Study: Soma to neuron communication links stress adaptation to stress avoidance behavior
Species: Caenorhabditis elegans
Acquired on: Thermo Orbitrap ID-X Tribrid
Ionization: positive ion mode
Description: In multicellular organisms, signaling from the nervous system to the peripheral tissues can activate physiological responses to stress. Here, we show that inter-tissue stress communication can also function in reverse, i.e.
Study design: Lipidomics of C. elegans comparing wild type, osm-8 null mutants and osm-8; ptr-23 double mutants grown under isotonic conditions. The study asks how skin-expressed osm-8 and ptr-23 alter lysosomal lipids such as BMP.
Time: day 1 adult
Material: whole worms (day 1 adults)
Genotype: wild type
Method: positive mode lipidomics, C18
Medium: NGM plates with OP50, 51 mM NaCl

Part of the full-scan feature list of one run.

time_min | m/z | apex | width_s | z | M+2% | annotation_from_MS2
20.94 | 848.7693 | 1.5e8 | 6 | 1 | 18 |
20.94 | 829.7981 | 1.1e7 | 5 | 1 | - |
20.94 | 811.7575 | 4.4e6 | 6 | 1 | - |
20.96 | 860.7692 | 1.0e8 | 15 | 1 | - | TG 51:3, C54H98O6 [M+NH4]+
20.96 | 938.8135 | 5.2e6 | 20 | 1 | - | TG 57:6, C60H104O6 [M+NH4]+
21.01 | 874.7849 | 1.5e8 | 6 | 1 | - |
21.01 | 836.7694 | 4.7e7 | 6 | 1 | 19 |
21.01 | 944.8635 | 2.2e7 | 9 | 1 | - |
21.01 | 906.8457 | 9.5e6 | 17 | 1 | 21 |
21.04 | 900.8003 | 3.6e7 | 12 | 1 | - |
21.04 | 958.8792 | 2.2e7 | 8 | 1 | - |
21.04 | 920.8629 | 8.3e6 | 15 | 1 | - |
21.07 | 888.8006 | 1.3e8 | 12 | 1 | - | TG 53:3, C56H102O6 [M+NH4]+
21.07 | 926.8158 | 7.1e6 | 15 | 1 | - | C59H108NO6+
21.07 | 984.8948 | 4.3e6 | 8 | 1 | - |
21.09 | 862.7853 | 1.2e8 | 8 | 1 | - |
21.09 | 914.8163 | 3.5e7 | 8 | 1 | - | TG 55:4, C58H104O6 [M+NH4]+
21.09 | 932.8631 | 1.9e7 | 17 | 1 | - |
21.09 | 824.7702 | 4.9e6 | 8 | 1 | 14 |
21.12 | 946.8793 | 2.4e7 | 8 | 1 | - |
21.12 | 940.8324 | 8.5e6 | 6 | 1 | - | TG 57:5, C60H106O6 [M+NH4]+
21.12 | 998.9105 | 2.8e6 | 8 | 1 | - |
21.14 | 876.8007 | 1.3e8 | 8 | 1 | - | TG 52:2, C55H102O6 [M+NH4]+
21.17 | 850.7852 | 2.7e7 | 11 | 1 | 19 |
21.19 | 934.8767 | 6.5e6 | 15 | 1 | - |
21.22 | 902.8161 | 1.3e8 | 6 | 1 | - |
21.22 | 864.8008 | 2.8e7 | 9 | 1 | 18 | TG 51:1, C54H102O6 [M+NH4]+
21.22 | 972.8947 | 2.0e7 | 14 | 1 | - |
21.22 | 928.8316 | 1.8e7 | 8 | 1 | - | TG 56:4, C59H106O6 [M+NH4]+
21.24 | 986.9102 | 2.1e7 | 9 | 1 | - |
21.27 | 916.8316 | 8.9e7 | 11 | 1 | - |
21.27 | 942.8478 | 1.2e7 | 11 | 1 | - | TG 57:4, C60H108O6 [M+NH4]+
21.27 | 954.8478 | 2.7e6 | 9 | 1 | - | TG 58:5, C61H108O6 [M+NH4]+
21.29 | 890.8164 | 1.2e8 | 6 | 1 | - |
21.29 | 960.8947 | 2.0e7 | 8 | 1 | - |
21.29 | 852.8009 | 4.1e6 | 8 | 1 | 17 |
21.32 | 974.9099 | 2.7e7 | 8 | 1 | - |
21.35 | 904.8319 | 9.8e7 | 9 | 1 | - | TG 54:2, C57H106O6 [M+NH4]+
21.35 | 878.8165 | 3.7e7 | 8 | 1 | 21 | TG 52:1, C55H104O6 [M+NH4]+
21.35 | 949.8980 | 5.1e6 | 15 | - | - |
21.37 | 1000.9258 | 2.0e7 | 12 | 1 | - |
21.37 | 962.9085 | 8.2e6 | 12 | 1 | 24 |
21.40 | 930.8474 | 1.3e8 | 6 | 1 | - |
21.40 | 892.8317 | 2.6e7 | 9 | 1 | 21 |
21.40 | 1014.9413 | 1.8e7 | 6 | 1 | - |
21.40 | 956.8634 | 1.6e7 | 6 | 1 | - | TG 58:4, C61H110O6 [M+NH4]+
21.45 | 988.9256 | 1.6e7 | 14 | 1 | - |
21.45 | 369.3513 | 3.6e6 | 5 | 1 | - | C27H45+
21.47 | 918.8476 | 8.2e7 | 8 | 1 | 21 |
21.47 | 1002.9405 | 1.4e7 | 11 | 1 | 28 |
21.50 | 944.8634 | 3.3e7 | 11 | 1 | - | TG 57:3, C60H110O6 [M+NH4]+
21.50 | 874.8217 | 1.2e7 | 6 | 1 | - |
21.50 | 970.8790 | 4.9e6 | 12 | 1 | - | TG 59:4, C62H112O6 [M+NH4]+
21.52 | 906.8476 | 3.6e7 | 6 | 1 | 21 |
21.52 | 888.8373 | 8.2e6 | 11 | 1 | - | C57H110NO5+
21.52 | 976.9228 | 8.0e6 | 18 | 1 | 26 |
21.52 | 990.9382 | 7.2e6 | 12 | 1 | 24 |
21.52 | 1028.9570 | 5.2e6 | 11 | 1 | - |
21.52 | 862.8215 | 3.9e6 | 11 | 1 | - |
21.55 | 932.8630 | 4.7e7 | 9 | 1 | - | TG 56:2, C59H110O6 [M+NH4]+
21.55 | 958.8790 | 2.6e7 | 8 | 1 | - | TG 58:3, C61H112O6 [M+NH4]+
21.55 | 902.8529 | 8.3e6 | 12 | 1 | - |
21.55 | 984.8945 | 3.5e6 | 8 | 1 | - | TG 60:4, C63H114O6 [M+NH4]+
21.55 | 1042.9724 | 2.7e6 | 8 | 1 | - |
21.57 | 876.8370 | 2.5e7 | 6 | 1 | 21 |
21.57 | 921.8668 | 1.0e7 | 9 | 1 | - |
21.57 | 960.9305 | 4.0e6 | 8 | 1 | 31 |
21.57 | 946.9146 | 3.9e6 | 5 | 1 | 21 |
21.60 | 890.8528 | 1.4e7 | 8 | 1 | 21 |
21.60 | 1016.9569 | 7.9e6 | 12 | 1 | - |
21.62 | 946.8790 | 4.4e7 | 8 | 1 | 24 | TG 57:2, C60H112O6 [M+NH4]+
21.62 | 972.8948 | 1.4e7 | 8 | 1 | - | TG 59:3, C62H114O6 [M+NH4]+
21.62 | 1030.9726 | 5.6e6 | 9 | 1 | 29 |
21.62 | 864.8372 | 4.7e6 | 8 | 1 | 18 |
21.65 | 916.8684 | 5.8e6 | 11 | 1 | - |
21.65 | 492.4045 | 3.1e6 | 52 | 1 | 6 |
21.67 | 934.8789 | 2.0e7 | 8 | 1 | 23 |
21.70 | 960.8948 | 2.2e7 | 11 | 1 | - |
21.70 | 986.9104 | 5.0e6 | 11 | 1 | - | TG 60:3, C63H116O6 [M+NH4]+
21.73 | 904.8683 | 1.6e7 | 6 | 1 | 21 |
21.73 | 932.8984 | 3.2e6 | 6 | 1 | - |
21.73 | 930.8840 | 2.8e6 | 9 | 1 | - |
21.75 | 949.8973 | 5.7e6 | 17 | 1 | - |
21.78 | 974.9104 | 2.2e7 | 6 | 1 | - | TG 59:2, C62H116O6 [M+NH4]+
21.78 | 478.3888 | 5.7e6 | 133 | 1 | - | C29H52NO4+
21.78 | 1000.9260 | 4.9e6 | 9 | 1 | - | TG 61:3, C64H118O6 [M+NH4]+
21.80 | 892.8686 | 3.5e6 | 6 | 1 | 23 | C57H114NO5+
21.85 | 391.2840 | 5.7e6 | 291 | 1 | 4 |
21.85 | 963.9142 | 4.9e6 | 8 | 1 | 10 |
21.90 | 988.9260 | 6.4e6 | 21 | 1 | - | TG 60:2, C63H118O6 [M+NH4]+
21.95 | 1002.9419 | 6.2e6 | 8 | 1 | - | TG 61:2, C64H120O6 [M+NH4]+
21.98 | 1016.9574 | 3.9e6 | 16 | 1 | - | TG 62:2, C65H122O6 [M+NH4]+
22.12 | 1030.9729 | 2.8e6 | 17 | 1 | - | C66H124O6 [M+NH4]+
26.39 | 268.9983 | 8.3e6 | 7 | 1 | 1 |
